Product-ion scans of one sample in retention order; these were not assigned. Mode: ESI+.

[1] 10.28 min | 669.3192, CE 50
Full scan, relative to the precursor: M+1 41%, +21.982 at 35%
{"masses": [511.2514, 155.0814, 86.0595, 127.0863, 603.5391, 221.0529, 182.0136],
 "heights": [100, 63, 59, 52, 51, 47, 46]}

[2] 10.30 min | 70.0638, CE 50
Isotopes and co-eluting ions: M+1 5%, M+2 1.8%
{"masses": [70.0651, 43.0541, 68.0494],
 "heights": [100, 1, 1]}

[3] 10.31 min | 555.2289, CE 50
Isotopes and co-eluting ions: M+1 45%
{"masses": [70.0650, 313.3174, 492.9366, 134.0716, 331.2587, 193.0842],
 "heights": [100, 37, 33, 33, 32, 29]}

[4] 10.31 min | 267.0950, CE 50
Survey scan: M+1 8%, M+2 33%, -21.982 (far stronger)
{"masses": [170.0428, 267.0969, 152.0324, 138.0522, 84.0021, 74.0690],
 "heights": [100, 69, 53, 31, 31, 26]}

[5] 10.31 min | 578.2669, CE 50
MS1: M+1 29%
{"masses": [228.4069, 70.0651, 228.4386, 116.3623, 92.8512, 73.0609],
 "heights": [100, 39, 26, 9, 9, 8]}

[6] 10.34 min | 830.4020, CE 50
{"masses": [493.7476, 540.8163, 306.0132, 535.8547, 240.8275],
 "heights": [100, 92, 89, 83, 81]}

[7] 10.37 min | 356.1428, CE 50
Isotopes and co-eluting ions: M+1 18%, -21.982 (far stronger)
{"masses": [356.1451, 227.1001, 170.0430, 152.0326, 298.8726],
 "heights": [100, 35, 30, 22, 19]}

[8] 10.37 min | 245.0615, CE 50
{"masses": [70.0650],
 "heights": [100]}

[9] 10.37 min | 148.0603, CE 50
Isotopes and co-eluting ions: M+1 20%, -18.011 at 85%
{"masses": [84.0443, 102.0548, 56.0495, 130.0500, 84.0807, 116.8484, 44.0083],
 "heights": [100, 21, 13, 6, 5, 4, 4]}

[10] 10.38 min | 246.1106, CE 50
{"masses": [70.0650, 71.0683],
 "heights": [100, 58]}

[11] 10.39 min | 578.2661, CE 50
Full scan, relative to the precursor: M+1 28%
{"masses": [228.4032, 228.4340, 70.0652, 80.7448, 130.7113, 101.3804],
 "heights": [100, 91, 66, 32, 25, 25]}

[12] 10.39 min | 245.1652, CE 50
{"masses": [70.0650],
 "heights": [100]}

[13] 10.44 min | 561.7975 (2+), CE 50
{"masses": [228.4080, 143.1185, 127.0871, 851.4613, 187.1072, 952.4798, 283.8933, 211.7725, 245.0790, 220.8163],
 "heights": [100, 73, 67, 62, 56, 48, 31, 28, 28, 27]}

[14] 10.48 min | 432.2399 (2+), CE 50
{"masses": [228.4175, 127.0864, 155.0816, 484.8264, 264.7749, 266.7874, 167.8065, 114.0554, 474.2041, 93.7640, 778.9175, 93.5435],
 "heights": [100, 34, 11, 8, 8, 8, 8, 7, 7, 7, 7, 7]}

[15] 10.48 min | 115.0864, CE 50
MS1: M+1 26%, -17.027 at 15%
{"masses": [70.0650, 115.0868, 97.0761, 113.0392],
 "heights": [100, 7, 4, 2]}

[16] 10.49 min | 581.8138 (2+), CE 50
{"masses": [612.3105, 171.0766, 228.4146, 143.0814, 803.1971, 201.8141, 146.1620],
 "heights": [100, 61, 56, 49, 29, 24, 24]}

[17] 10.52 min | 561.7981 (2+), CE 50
{"masses": [228.4072, 228.4387, 143.1176, 187.1087, 120.0804, 423.6169, 456.1188, 607.2915],
 "heights": [100, 29, 29, 13, 13, 11, 11, 11]}

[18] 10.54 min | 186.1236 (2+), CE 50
{"masses": [70.0650, 228.4176, 72.0807, 175.1186, 274.1872, 60.0557, 158.0917, 130.7205, 65.5022, 55.7246, 148.5103, 232.3602, 63.1598],
 "heights": [100, 25, 22, 15, 10, 5, 4, 3, 3, 3, 3, 3, 3]}

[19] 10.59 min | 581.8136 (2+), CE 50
{"masses": [612.3057, 143.0821, 171.0769, 555.2877, 228.4258, 411.7306, 183.1493, 155.0824, 964.9747, 353.2171, 384.2204, 879.4827, 186.0311],
 "heights": [100, 65, 64, 50, 38, 33, 33, 28, 25, 25, 24, 22, 20]}

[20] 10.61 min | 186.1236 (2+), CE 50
{"masses": [70.0650, 72.0806, 175.1190, 274.1873, 60.0555, 116.0703, 158.0922, 55.0542, 71.0683],
 "heights": [100, 17, 14, 9, 6, 5, 3, 3, 2]}

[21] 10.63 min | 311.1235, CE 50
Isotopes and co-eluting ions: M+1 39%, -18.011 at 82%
{"masses": [228.4291, 136.0762, 228.3979, 91.0543, 303.0636, 97.7633, 63.8688, 56.1188, 178.6617],
 "heights": [100, 91, 38, 33, 25, 24, 23, 22, 21]}

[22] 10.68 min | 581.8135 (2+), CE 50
{"masses": [612.3115, 171.0759, 228.4055, 228.4279, 143.0829, 600.6745, 762.9655, 640.2432, 891.8038, 1080.9756, 550.6097, 181.8251, 183.1717, 301.9708],
 "heights": [100, 89, 80, 76, 75, 71, 70, 68, 68, 67, 65, 65, 59, 54]}

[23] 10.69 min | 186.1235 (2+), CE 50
{"masses": [70.0650, 72.0807, 175.1188, 274.1876, 60.0555, 116.0707, 158.0920, 142.0971],
 "heights": [100, 19, 14, 11, 4, 4, 3, 2]}

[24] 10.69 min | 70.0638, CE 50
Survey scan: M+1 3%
{"masses": [70.0650, 43.0541, 68.0494],
 "heights": [100, 1, 1]}

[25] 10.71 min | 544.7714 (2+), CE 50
{"masses": [228.4172, 120.0808, 183.3353, 965.0010, 345.0093, 138.5517, 574.6331, 129.3316, 898.5847, 148.7404, 329.2154, 357.4234, 166.7729, 299.7849],
 "heights": [100, 10, 8, 8, 7, 7, 7, 7, 7, 6, 6, 6, 6, 6]}

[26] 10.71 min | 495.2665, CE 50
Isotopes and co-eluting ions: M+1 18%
{"masses": [136.0872, 164.0822, 70.0649, 147.0549, 495.2708, 86.0965, 110.0715, 175.1173, 315.2931, 238.9517, 71.8899, 271.8843],
 "heights": [100, 85, 84, 80, 72, 66, 53, 50, 49, 46, 45, 41]}

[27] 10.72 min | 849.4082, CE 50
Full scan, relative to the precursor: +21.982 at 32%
{"masses": [721.3535, 454.2310, 127.0867, 171.0769, 187.1077, 481.2659, 143.0808, 208.1035],
 "heights": [100, 81, 54, 53, 35, 34, 30, 27]}

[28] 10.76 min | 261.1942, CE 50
{"masses": [84.0807, 85.0839, 56.0494, 244.1732, 129.1024, 147.1126, 86.0963, 130.1061, 148.1165, 130.0869],
 "heights": [100, 60, 4, 4, 3, 3, 3, 3, 2, 2]}

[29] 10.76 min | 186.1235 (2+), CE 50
{"masses": [70.0650, 72.0807, 175.1188, 274.1875, 116.0704, 60.0555, 158.0921, 142.0972],
 "heights": [100, 18, 13, 11, 5, 5, 3, 3]}

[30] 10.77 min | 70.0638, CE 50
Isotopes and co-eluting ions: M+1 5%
{"masses": [70.0650, 43.0542, 68.0493],
 "heights": [100, 1, 1]}

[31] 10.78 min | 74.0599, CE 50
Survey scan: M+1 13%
{"masses": [74.0600, 56.0494, 57.0334, 70.4415, 48.1921, 47.6451, 58.4808],
 "heights": [100, 82, 38, 5, 5, 5, 5]}

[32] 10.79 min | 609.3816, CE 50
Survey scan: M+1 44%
{"masses": [70.0652, 228.4139, 92.5556, 103.2079, 322.1882, 84.2437, 93.8792],
 "heights": [100, 88, 30, 28, 28, 27, 26]}

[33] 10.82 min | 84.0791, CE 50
{"masses": [84.0807, 56.0494, 41.0385, 42.0339],
 "heights": [100, 36, 5, 2]}

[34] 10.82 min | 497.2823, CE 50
{"masses": [70.0651, 228.4171, 228.5124, 92.7078, 228.3647, 90.1896, 228.4619, 110.1687, 57.5002, 221.8512],
 "heights": [100, 85, 14, 14, 14, 13, 13, 12, 12, 12]}

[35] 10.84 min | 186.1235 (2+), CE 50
{"masses": [70.0650, 72.0807, 175.1189, 274.1876, 60.0555, 116.0706, 158.0924, 228.4091, 142.0975, 71.0683, 55.0541],
 "heights": [100, 20, 14, 12, 6, 4, 3, 3, 3, 2, 2]}

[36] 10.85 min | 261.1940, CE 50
{"masses": [84.0806, 85.0839, 244.1731, 129.1020, 56.0494, 130.1057, 148.1161, 86.0964, 147.1125],
 "heights": [100, 61, 5, 4, 4, 4, 3, 3, 3]}

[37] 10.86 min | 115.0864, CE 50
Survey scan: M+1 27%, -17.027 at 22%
{"masses": [70.0650, 115.0867, 97.0761, 85.8802],
 "heights": [100, 10, 3, 3]}

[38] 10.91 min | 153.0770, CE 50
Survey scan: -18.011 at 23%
{"masses": [88.0577, 106.0685, 135.0667, 59.0595],
 "heights": [100, 16, 9, 8]}

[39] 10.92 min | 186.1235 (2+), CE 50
{"masses": [70.0650, 72.0807, 175.1188, 228.4288, 274.1887, 60.0555, 116.0706, 55.0542, 228.3981, 71.0685, 158.0922],
 "heights": [100, 20, 12, 10, 7, 7, 5, 4, 3, 3, 2]}

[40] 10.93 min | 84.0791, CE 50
{"masses": [56.0494, 41.0385, 84.0805],
 "heights": [100, 28, 7]}

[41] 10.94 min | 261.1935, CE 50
{"masses": [84.0806, 85.0839, 130.1057, 244.1730, 56.0493, 129.1021, 148.1163, 86.0961, 147.1123],
 "heights": [100, 63, 4, 4, 4, 4, 2, 2, 2]}

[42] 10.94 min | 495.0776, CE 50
{"masses": [70.0652, 258.0293, 240.0182, 148.0605, 457.5392, 154.1395, 103.9166, 118.9953, 243.9043, 335.7844],
 "heights": [100, 83, 75, 65, 65, 64, 63, 60, 60, 58]}

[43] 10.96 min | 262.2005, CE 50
{"masses": [84.0807, 85.0839, 86.0876, 129.1019, 56.0496, 245.1764, 130.1063, 86.0814, 262.2026],
 "heights": [100, 47, 10, 4, 4, 3, 3, 2, 2]}

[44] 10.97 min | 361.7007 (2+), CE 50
{"masses": [228.4172, 84.0806, 129.1023, 187.1445, 86.0965, 130.0868, 147.1129, 141.1025, 158.0934, 119.4519],
 "heights": [100, 74, 42, 40, 25, 24, 23, 21, 11, 9]}

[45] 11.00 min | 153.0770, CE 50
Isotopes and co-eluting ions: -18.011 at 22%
{"masses": [88.0577, 106.0688, 59.0595, 135.0663],
 "heights": [100, 15, 9, 9]}

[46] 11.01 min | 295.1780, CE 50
{"masses": [84.0807, 85.0840, 129.1024, 56.0495, 120.0808, 130.1064, 147.1128],
 "heights": [100, 47, 4, 4, 3, 3, 2]}

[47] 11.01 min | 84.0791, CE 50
{"masses": [56.0494, 84.0806, 41.0385],
 "heights": [100, 32, 27]}

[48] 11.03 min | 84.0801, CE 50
{"masses": [56.0494, 84.0807, 41.0385],
 "heights": [100, 36, 26]}

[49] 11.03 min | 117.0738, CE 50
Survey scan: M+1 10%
{"masses": [71.0683, 70.0651, 117.0741, 45.7211],
 "heights": [100, 29, 24, 2]}

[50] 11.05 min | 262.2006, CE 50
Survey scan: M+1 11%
{"masses": [84.0807, 85.0839, 86.0871, 86.0957, 245.1763, 87.0997, 56.0495, 149.1187, 129.1025, 148.1163, 130.1066, 86.0812],
 "heights": [100, 54, 10, 6, 3, 3, 3, 3, 3, 3, 2, 2]}

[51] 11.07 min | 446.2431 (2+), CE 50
{"masses": [228.4088, 244.1649, 129.1018, 127.0861, 554.3067, 147.1131, 143.0815, 625.3417, 171.0768, 130.0867, 155.0819, 141.1023, 104.0529, 779.4157, 497.2897, 130.0686, 169.0970, 226.1555, 312.1659, 228.4395, 175.1190, 116.0709, 175.0896, 732.0849, 771.7642, 152.0824, 645.9825, 311.1717],
 "heights": [100, 92, 59, 51, 46, 42, 41, 40, 33, 30, 30, 27, 26, 26, 24, 24, 22, 18, 17, 15, 14, 14, 12, 12, 11, 11, 10, 10]}

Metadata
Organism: Escherichia coli
Acquired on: Thermo Orbitrap Exploris 240
Time: 2 h
Strain: clinical isolate
Treatment: untreated growth control
Material: culture supernatant
Project: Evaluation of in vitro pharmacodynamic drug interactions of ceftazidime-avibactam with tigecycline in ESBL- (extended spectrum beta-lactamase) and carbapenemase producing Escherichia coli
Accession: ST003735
